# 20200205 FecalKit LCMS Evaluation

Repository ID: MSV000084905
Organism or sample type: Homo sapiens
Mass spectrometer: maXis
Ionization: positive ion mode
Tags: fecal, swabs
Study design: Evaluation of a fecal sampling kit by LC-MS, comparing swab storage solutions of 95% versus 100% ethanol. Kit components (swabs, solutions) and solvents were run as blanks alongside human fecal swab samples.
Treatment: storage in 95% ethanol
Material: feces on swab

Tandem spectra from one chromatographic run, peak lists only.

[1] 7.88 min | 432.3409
166.0643/100
120.0555/91
165.0708/59
192.0895/17
432.3387/12
123.0172/12
121.0613/11
430.2162/11
430.4088/10
167.0507/10
151.0525/10
131.0269/9
167.0694/9
375.3142/9
430.3383/8
205.1029/8
415.3372/8
179.0888/7
98.9561/7
221.0612/7
375.2045/7
154.1478/7
203.0929/7
250.1732/7
386.3357/7
138.0345/7
143.0799/7
139.0465/6

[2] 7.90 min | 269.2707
83.0547/100
111.0904/68
97.0718/52
84.0592/23
125.1077/12
140.0543/10
197.1005/10
113.1050/9
100.0904/9
157.0572/9
223.0807/8
181.0663/7
186.1997/7
197.0572/6
227.0758/6
85.0710/5
192.1186/5

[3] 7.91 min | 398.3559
86.0654/100
132.0777/91
398.3604/25
323.2622/16
352.3463/12
123.0197/7
187.1294/7
109.0745/6
121.0738/6
175.1276/5
396.2038/5
215.1597/5
227.1671/5
379.3062/5
213.1395/4
149.1128/4
396.1755/4
341.2704/4
87.0679/4
137.1082/4
367.1670/4
167.1529/4
380.3625/3
189.0719/3
80.9150/3
136.0964/3
201.1423/3
121.0346/3

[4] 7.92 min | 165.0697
165.0696/100
137.0702/15
124.0606/6
138.0726/5
84.9283/4
109.0709/4
84.0129/4
107.0291/2

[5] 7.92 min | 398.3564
132.0761/100
86.0663/71
398.3582/35
323.2643/16
133.0831/9
87.0739/8
85.0684/8
177.0671/8
201.1450/8
296.2892/7
396.2797/7
306.6659/6
175.1246/5
247.1934/5
396.3730/5
126.9926/5
267.1067/5
312.1495/5
83.0544/5
207.0812/5
273.2076/5
340.3177/5
341.2665/5
353.3246/5
241.1871/5
97.0361/5
105.0404/5
159.0950/5

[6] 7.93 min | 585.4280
299.1283/100
585.4225/31
504.3593/21
567.4228/19
221.1380/18
505.3651/18
300.1300/17
352.2309/16
157.0786/16
119.0592/14
133.0774/13
283.1971/13
175.1284/11
219.1588/11
135.0952/10
223.1289/9
183.0974/9
185.1160/9
195.0964/9
145.0816/9
259.1913/9
285.2054/8
121.0762/8
438.3116/7
165.0691/7
197.1172/7
506.3748/7
583.4449/7

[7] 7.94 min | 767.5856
357.2709/100
358.2719/32
749.5738/19
767.5815/18
731.5555/16
732.5670/13
713.5554/10
750.5792/7
751.5767/7
175.1240/6
229.1817/6
714.5581/6
375.2797/5
215.1617/5
359.2800/4
765.5381/4
255.1943/4
201.1441/4
147.9800/4
339.2675/4
195.1194/3
243.1924/3
464.2767/3
510.4772/3
247.1556/3
275.1873/3
221.1347/3
599.4711/3

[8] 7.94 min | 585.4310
585.4272/100
299.1248/90
169.0804/49
145.0775/48
119.0635/39
221.1383/39
159.0954/38
225.1492/38
583.3727/38
211.1345/37
133.0748/34
300.1303/33
352.2249/33
504.3519/32
200.1348/31
183.0990/28
149.0738/28
135.0941/26
172.1008/26
201.1455/25
505.3716/22
283.1909/22
583.2736/21
161.1136/21
155.0645/21
425.2985/20
165.0681/20
202.1476/20

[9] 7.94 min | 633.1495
633.1507/100
631.4785/14
371.0893/8
630.4785/7
123.0544/6
123.0153/6
345.2282/6
223.0514/5
333.1593/5
228.9940/5
333.2325/5
218.1041/5
267.1075/4
355.1672/4
275.1630/4
373.0941/4
490.3537/4
232.1119/4
153.1467/4
261.1691/4
360.0254/4
133.0017/4
374.0972/4
224.8745/4
429.0775/4
333.2709/4
461.7677/4
291.1508/3

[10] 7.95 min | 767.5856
357.2704/100
358.2726/30
767.5835/17
749.5789/15
731.5607/11
732.5673/9
375.2820/9
750.5784/8
713.5515/8
714.5641/6
339.2583/5
247.1525/5
355.2517/4
261.1687/4
175.1262/3
733.5699/3
359.2706/3
121.0757/3
321.2463/3
149.1093/3
195.1173/3
221.1378/3
135.0922/3
243.1993/2
275.1884/2
715.5621/2
751.5851/2
222.1383/2

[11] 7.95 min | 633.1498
633.1522/100
357.0601/8
631.4769/8
225.0280/5
371.0911/5
356.0554/5
373.0904/4
223.0447/4
372.0963/4
371.1688/3
631.4139/3
358.0661/2
281.0518/2
355.0757/2
301.0469/2
375.0899/2
283.0403/2
313.0463/2
286.1175/2
351.1596/2
361.2566/2
247.1530/2
506.3562/2
447.1010/2
505.7894/2
616.4926/2
145.0758/2
188.0857/2

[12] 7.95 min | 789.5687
789.5672/100
397.2643/13
415.2712/13
398.2673/6
416.2740/4
357.2645/3
787.5438/3
786.5123/2
787.6083/2
508.2399/2
358.2669/2
510.2719/2
445.3286/2
96.9736/2
181.0611/2
325.1478/1
417.2818/1
266.1447/1
164.0842/1
178.0646/1
397.1831/1
442.2269/1
413.2597/1
383.2384/1
401.3304/1
787.4688/1
121.0060/1
345.1460/1

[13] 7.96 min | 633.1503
633.1498/100
373.0912/8
357.0573/5
356.0596/4
299.0605/3
225.0419/3
281.0378/3
371.0914/3
207.0148/2
372.0877/2
223.0457/2
159.0958/2
631.4554/2
267.0051/2
374.0948/2
447.1217/2
226.0469/2
355.0650/2
227.0266/2
286.9962/2
300.0439/2
268.9881/1
361.0109/1
173.1144/1
369.3143/1
358.0604/1
630.4691/1
210.1195/1

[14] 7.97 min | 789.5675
789.5684/100
415.2751/18
397.2643/12
416.2775/5
398.2675/3
409.3270/2
787.5758/2
433.2884/1
403.2901/1
787.5287/1
403.1827/1
768.5830/1
769.5860/1
786.5042/1
279.2152/1
404.2779/1
508.2401/1
281.2702/1
787.6254/1
120.9335/1
453.3452/1
786.1775/1
239.1041/1
738.5060/1
153.0672/1
174.0817/1
211.1271/1
417.2804/1

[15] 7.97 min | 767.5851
357.2696/100
358.2736/28
767.5848/15
749.5765/14
731.5643/13
713.5533/8
750.5783/8
375.2814/6
732.5650/6
339.2572/6
714.5523/5
359.2763/3
247.1526/3
215.1615/3
221.1371/3
275.1861/3
195.1192/3
261.1707/2
321.2469/2
201.1452/2
161.1102/2
733.5667/2
243.1947/2
149.1101/2
751.5842/2
147.0938/2
163.1251/2
376.2840/2

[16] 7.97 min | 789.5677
789.5667/100
415.2748/15
397.2639/12
416.2781/4
398.2671/3
409.3198/1
433.2862/1
403.2718/1

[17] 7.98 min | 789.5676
789.5676/100
415.2752/12
397.2647/9
416.2788/3
398.2695/2
787.5444/1

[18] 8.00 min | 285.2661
285.2662/100
89.0295/14
85.0716/9
103.0473/7
83.0547/5
97.0358/5
97.0719/4
111.0551/4
85.0321/3
117.0642/3
159.1155/3
215.1822/3
101.0318/3
121.0751/2
187.1501/2
115.0492/2
83.0177/2
168.1272/2
163.1266/2
109.0741/2
127.1254/2
111.0930/2
201.1652/2
87.0152/2
129.0646/2
125.1018/2
243.2207/1
125.0699/1

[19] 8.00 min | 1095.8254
811.5500/100
812.5526/52
419.2458/25
437.2557/16
813.5551/13
420.2506/7
438.2624/5
814.5515/3
809.5350/2

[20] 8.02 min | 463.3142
463.3139/100
461.3615/5
339.2760/5
461.2530/3
461.3290/3
253.1218/2
165.0719/2
125.9975/2
356.1847/2
166.0656/2
137.0312/2
195.0439/1
233.0947/1
224.1146/1
140.0425/1
256.1123/1
147.0893/1
155.0827/1
200.1328/1
360.2029/1
391.1576/1
172.9723/1
433.3145/1
275.1686/1
183.0256/1
345.1502/1
402.2586/1
203.0701/1

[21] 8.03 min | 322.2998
322.3004/100
320.2952/4
170.0876/3
181.0682/3
153.0730/3
123.0139/3
168.0649/3
250.1010/3
320.2380/3
222.0825/3
237.2062/3
265.0884/2
157.0785/2
141.0878/2
138.0660/2
166.1132/2
189.1505/2
226.0896/2
93.0380/2
133.0763/2
184.8695/2
305.0961/2
109.0330/2
95.0578/2
161.1107/1
187.9610/1

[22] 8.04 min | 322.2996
322.2999/100
140.0839/3
149.1140/2
265.0846/2
86.0655/2
289.1772/2
167.1213/2
263.1084/2
136.0189/2
189.0902/2
265.1039/2
163.1275/2
263.1447/2
114.0357/2
152.0862/2
100.9104/2
112.0480/2
190.8811/2
303.1098/2
267.1071/1
97.0695/1
155.0440/1
216.1653/1
135.0953/1
281.1696/1
277.1347/1
277.2032/1
263.2618/1

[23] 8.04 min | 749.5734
357.2704/100
358.2725/34
713.5521/14
676.5668/8
714.5578/8
247.1539/8
339.2585/7
359.2797/7
201.1453/6
175.1280/6
255.1976/6
464.2838/6
731.5687/6
747.5897/6
215.1611/5
321.2462/5
694.5759/4
177.1460/4
135.0905/4
159.0919/4
95.0550/4
736.5894/4
187.1285/4
747.4930/4
465.2796/4
149.1101/3
193.1010/3
375.2917/3

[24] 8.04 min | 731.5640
357.2702/100
358.2732/36
728.5845/21
414.2939/13
668.5663/11
275.1842/11
713.5630/11
729.5818/9
247.1535/7
147.0942/7
339.2677/6
215.1636/5
359.2731/5
201.1442/5
728.4987/5
161.1123/5
714.5549/5
175.1266/5
195.0784/5
729.5199/4
82.9132/4
189.1395/4
375.2810/4
141.0672/4
248.1506/4
167.0823/4
203.1757/4
321.2525/4

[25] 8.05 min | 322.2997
322.3010/100
138.0651/7
193.0642/6
237.0985/5
217.1101/4
320.1398/3
181.0705/3
140.0837/3
184.9673/3
105.0404/3
163.0507/3
86.0654/3
235.1110/3
253.1794/3
140.0336/2
199.0852/2
263.1484/2
269.1488/2
164.9924/2
319.0668/2
177.0694/2
266.0934/2
295.0103/2
170.0661/1

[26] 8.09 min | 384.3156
384.3187/100
355.1013/12
382.3340/9
247.1605/8
309.1352/7
137.0382/7
355.1533/7
149.0337/7
382.1426/7
195.0536/7
267.1954/6
338.3315/6
80.9188/6
273.0224/6
105.0249/6
97.0708/6
209.0564/6
311.1382/6
181.0655/5
276.1774/5
339.0364/5
151.0148/5
181.0347/5
123.0174/5
325.1560/5
124.0255/5
133.0381/5
157.0677/5

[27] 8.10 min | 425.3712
183.0215/100
215.1592/58
154.9877/45
425.3688/44
165.0697/42
81.0389/37
233.1702/34
407.3684/33
191.1606/30
173.1121/29
109.0732/28
423.3492/27
121.0752/26
137.1105/25
277.1265/25
241.1878/23
149.1097/22
423.1862/19
161.1128/19
98.9564/17
126.9904/17
195.0801/16
217.1745/15
228.1683/15
283.2412/15
423.2127/15
256.2056/15
201.1455/14

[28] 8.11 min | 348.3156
348.3179/100
165.0367/4
222.1816/4
342.1696/4
138.0718/3
303.1886/3
153.0259/3
231.0743/3
273.1065/3
111.0150/2
346.1966/2
95.0204/2
123.0542/2
124.0623/2
151.0181/2
180.1190/2
196.9654/2
149.1110/2
331.1715/2
191.0474/2
266.1502/2
264.2262/2
293.1194/2
206.9968/1
231.0529/1

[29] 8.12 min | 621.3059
621.3057/100
540.0013/67
331.9427/24
227.9113/21
477.9885/21
475.9909/21
393.9635/20
558.0153/18
269.9228/17
619.4849/16
289.9319/16
461.2269/15
229.9056/14
228.8959/14
248.9020/14
413.9734/13
290.9157/13
415.9654/13
618.4788/13
267.9247/12
541.0074/12
455.9807/11
245.9200/10
206.9511/10
533.2513/10
561.2855/10
210.9023/10
247.9162/10

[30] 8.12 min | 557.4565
557.4546/100
555.4503/16
81.0379/10
217.1420/9
137.1039/9
121.0726/9
107.0596/8
165.1533/7
326.2859/7
137.0802/7
111.0883/7
541.4536/7
555.3401/7
117.0436/7
131.0589/6
221.1772/6
430.3725/6
123.0926/6
523.4570/6
201.1448/6
514.3129/6
109.0408/6
307.2145/6
298.3416/5
522.4419/5
421.3294/5
179.0854/5
94.0476/5

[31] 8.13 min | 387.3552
387.3539/100
369.3405/24
85.0353/19
339.3340/18
229.1785/15
111.0513/12
385.1461/12
113.0306/11
179.1676/11
219.1911/11
221.1836/10
83.0532/9
351.2336/9
327.1283/9
153.0311/8
91.0260/8
109.0696/8
238.0340/8
107.0569/8
137.0362/8
301.2794/8
127.0495/8
181.1469/8
211.0723/8
385.1766/8
191.0069/7
219.1568/7
379.1786/7

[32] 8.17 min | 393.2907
393.2896/100
149.0002/34
167.0145/18
391.3105/3
150.0045/3
184.8714/3
281.1633/2
335.2159/2
109.0742/2
391.1637/2
309.1174/2
121.0048/2
139.1199/2
123.0125/2
165.0348/2
209.0171/2
221.1319/2
124.0136/2
139.0864/2
154.9849/2
346.3237/2
355.0294/2
219.0780/2
127.0822/2
283.2744/2
366.9212/2
377.1937/2
180.0560/1

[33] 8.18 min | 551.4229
551.4221/100
175.1277/66
145.0782/57
133.0771/53
135.0930/51
119.0591/51
121.0752/47
109.0737/39
171.0956/33
159.0945/33
107.0583/28
147.0943/28
95.0568/27
267.1994/27
201.1479/27
157.0785/24
169.0821/23
197.1143/22
173.1112/21
187.1286/19
223.1306/19
219.1610/18
123.0942/16
183.0989/16
239.1648/16
211.1289/15
199.1299/14
241.1824/14

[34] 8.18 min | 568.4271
568.4247/100
145.0784/26
157.0782/20
338.2497/20
143.0627/17
476.3619/16
119.0593/15
185.1129/14
209.1155/14
181.0833/13
199.1290/13
173.1109/12
131.0616/12
159.0934/11
197.1107/10
133.0795/10
105.0410/10
183.0970/9
169.0805/9
129.0423/9
187.1283/9
123.0542/9
120.0653/8
171.0965/8
211.1319/8
107.0582/8
191.1281/8
184.1029/7

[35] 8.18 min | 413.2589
413.2565/100
123.0910/10
341.2793/8
357.1961/8
261.2490/7
343.0918/7
150.0376/7
411.2368/6
283.1313/6
173.1096/6
185.1175/6
198.0911/6
262.8066/6
379.3412/6
107.0611/5
137.0345/5
217.1411/5
311.2606/5
187.0936/5
215.0711/5
271.1585/5
302.1337/5
167.0853/5
410.4280/5
80.9167/5
223.0846/5
353.1860/5
241.1768/5

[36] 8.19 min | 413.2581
413.2573/100
295.1433/25
301.1190/24
177.0713/23
411.3252/21
411.1876/20
179.0842/17
322.1204/17
411.1521/16
137.0347/16
369.2076/15
183.0269/15
307.1474/13
337.3083/13
189.1407/13
281.1198/13
225.0457/13
381.3175/13
133.0727/12
193.1187/12
231.1591/12
115.0573/11
119.0584/11
187.1315/11
366.2511/11
397.3229/11
111.0893/11
157.0802/11

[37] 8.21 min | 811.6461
401.3333/100
357.2689/69
402.3374/36
358.2756/25
757.6093/24
793.6402/21
552.5308/16
794.6407/14
243.1971/13
135.0949/13
775.6305/12
201.1461/11
776.6243/11
217.1732/10
403.3411/10
149.1098/9
203.1626/9
175.1267/8
758.6099/8
163.1271/8
261.1678/8
553.5372/8
247.1564/7
190.1458/6
319.2559/6
229.1799/6
209.1366/6
215.1632/6

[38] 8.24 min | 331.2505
331.2496/100
329.1516/28
195.0878/11
256.1104/11
329.1954/9
227.1274/8
123.0928/8
184.8658/8
299.2280/7
120.0642/6
165.0309/6
169.0415/6
206.0049/6
273.1329/6
290.1981/6
273.0840/6
290.9535/5
295.1274/5
295.2163/4
188.1172/4

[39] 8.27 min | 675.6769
338.3326/100
339.3356/15
538.5172/11
135.0939/9
321.3039/8
97.0740/8
303.3005/6
673.4996/5
159.0956/5
340.3379/5
137.1097/4
339.1336/4
673.3655/4
338.2548/4
128.0835/4
659.4647/3
263.2196/3
654.4865/3
125.1049/3
536.8183/3
641.4120/3
673.6677/3
294.2650/3
384.2071/3
356.2452/3
357.2685/3
195.0771/3
281.2400/3

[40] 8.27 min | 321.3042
321.3031/100
135.0935/31
319.2218/23
95.0570/19
97.0740/18
161.9963/15
113.0197/15
201.1038/14
137.1077/13
97.0352/13
235.1264/13
146.8899/11
134.0673/11
239.8872/11
143.1155/10
223.0744/10
243.0224/10
221.0979/10
168.0776/9
214.0609/8
319.1212/8
304.2977/8
251.1079/7
303.1157/6

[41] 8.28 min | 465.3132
465.3150/100
463.3433/9
405.2795/6
161.1125/5
463.2617/5
154.9889/4
445.3619/3
187.1321/3
323.2816/3
353.3284/3
463.1858/3
249.0974/3
305.2435/3
187.0964/3
342.3033/3
309.0772/3
422.9734/3
151.0470/3
329.2260/3
279.8887/2
315.2723/2
318.1682/2
373.1581/2
187.0151/2
206.0982/2
239.0810/2
243.2033/2
282.8076/2

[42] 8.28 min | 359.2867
359.2837/100
163.1287/33
235.1551/31
357.2719/30
341.2791/25
110.0773/21
135.0930/19
149.1117/18
357.2376/17
147.0930/17
119.0575/16
263.1868/16
121.0734/15
150.1180/14
357.1562/14
115.0445/13
163.0886/13
191.1561/12
357.1199/12
95.0565/11
182.1040/11
196.1261/11
109.0727/11
135.0536/11
145.0793/11
216.1669/11
218.1834/11
181.1028/10

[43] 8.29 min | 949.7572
359.2848/100
360.2880/27
149.1101/13
163.1271/13
195.1205/13
249.1750/12
341.2767/11
221.0971/11
151.0867/10
947.6683/10
493.2600/9
324.2685/9
245.2077/8
946.7379/8
101.0336/8
261.2146/8
170.1042/7
280.9707/7
177.1467/7
278.1649/7
253.0946/7
299.1312/7
603.9090/7
615.5205/7
627.4426/7
241.0226/6
164.1299/6
323.2614/6

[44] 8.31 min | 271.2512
243.2174/100
261.2281/24
271.2515/18
187.1517/13
123.0202/12
145.0940/12
149.0650/11
83.0173/10
90.0236/10
107.0644/10
95.0562/9
244.2214/9
254.1930/9
107.0318/8
181.0678/8
123.0931/8
209.1009/8
97.0687/8
212.0743/7
189.9734/7

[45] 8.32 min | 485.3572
485.3560/100
483.2517/12
483.4815/8
483.3668/8
483.3194/7
109.0742/7
465.3132/6
97.0733/6
125.0729/6
483.2194/5
84.9976/5
468.3647/5
173.1161/5
258.2235/5
425.3550/5
266.1772/5
138.0056/4
219.0413/4
277.1181/4
482.4781/4
149.0733/4
416.2830/4
152.1334/4
293.1823/4
426.3572/4
440.2670/4
229.0358/4
261.1718/4

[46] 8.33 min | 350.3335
350.3338/100
314.1778/5
182.1348/5
124.0003/4
179.0825/4
232.0993/4
154.0975/4
112.0475/4
348.2666/4
263.1103/3
105.0420/3
140.0827/3
177.0534/3
259.1080/3
285.1516/3
277.1346/3
121.0525/3
123.0173/3
158.9494/3
280.2495/3
348.1260/3
285.2360/3
219.1188/3
265.0442/3
293.1303/3
160.9598/2
183.1405/2
253.0148/2

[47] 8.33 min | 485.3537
485.3591/100
483.2268/10
197.0662/8
482.4138/8
313.1186/7
262.1877/7
137.0331/6
338.1996/6
397.0253/6
111.0908/6
309.1191/6
149.0885/5
311.1773/5
356.1672/5
375.2716/5
127.0149/5
410.7444/5
180.8692/5
86.9986/5
326.2855/5
80.9172/5
401.9449/5
181.0626/4
203.0773/4
449.3991/4
83.0304/4
352.9480/4
353.3520/4

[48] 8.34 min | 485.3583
485.3573/100
483.1898/6
93.0387/5
483.2478/5
483.3404/4
398.1504/3
224.0792/3
253.2051/3
423.2136/3
465.3871/3
209.0616/3
85.0326/3
183.0418/3
159.1181/3
299.1112/3
257.1287/3
293.1646/3
153.1412/3
299.0572/3
464.2962/3
139.0896/3
200.1102/3
360.1579/3
449.2491/3
82.9143/3
295.1361/3
327.1848/3
467.2281/3

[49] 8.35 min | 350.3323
350.3302/100
348.3148/51
111.0517/15
137.0312/15
99.0156/13
219.0539/13
165.1411/13
86.0640/12
310.3290/12
315.1808/12
179.0829/11
307.2885/11
155.0838/11
83.0528/11
191.0466/11
277.1658/11
293.2201/11
123.0516/10
132.0795/10
169.0670/10
263.1417/10
112.0508/10
223.0214/10
348.0941/10
182.1327/10
221.0993/10
137.1094/9
156.1160/9

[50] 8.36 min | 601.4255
599.4612/100
598.4554/45
407.3598/38
177.0337/38
334.2320/18
187.1264/17
253.2012/14
145.0778/13
145.0026/11
163.1291/10
147.0936/10
171.0937/10
159.0922/10
224.1239/9
217.1805/9
599.5682/9
408.3636/9
109.0734/8
587.4515/8
163.0885/8
373.4320/8
598.4094/7
137.1092/7
580.4783/7
280.2281/7
108.0595/6
180.0806/6
143.0613/6

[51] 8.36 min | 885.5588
547.2313/100
885.5624/76
607.2546/61
548.2410/36
608.2746/23
474.1902/13
606.2471/13
549.2399/12
579.2618/11
475.2092/10
519.2299/9
505.2341/9
417.1649/9
331.1797/8
864.6731/8
508.2479/8
525.4550/8
510.2617/8
869.6766/8
107.0616/8
517.2015/8
311.1362/7
419.2122/7
882.6985/7
295.1397/7
520.2429/7
883.6769/7
791.7554/7
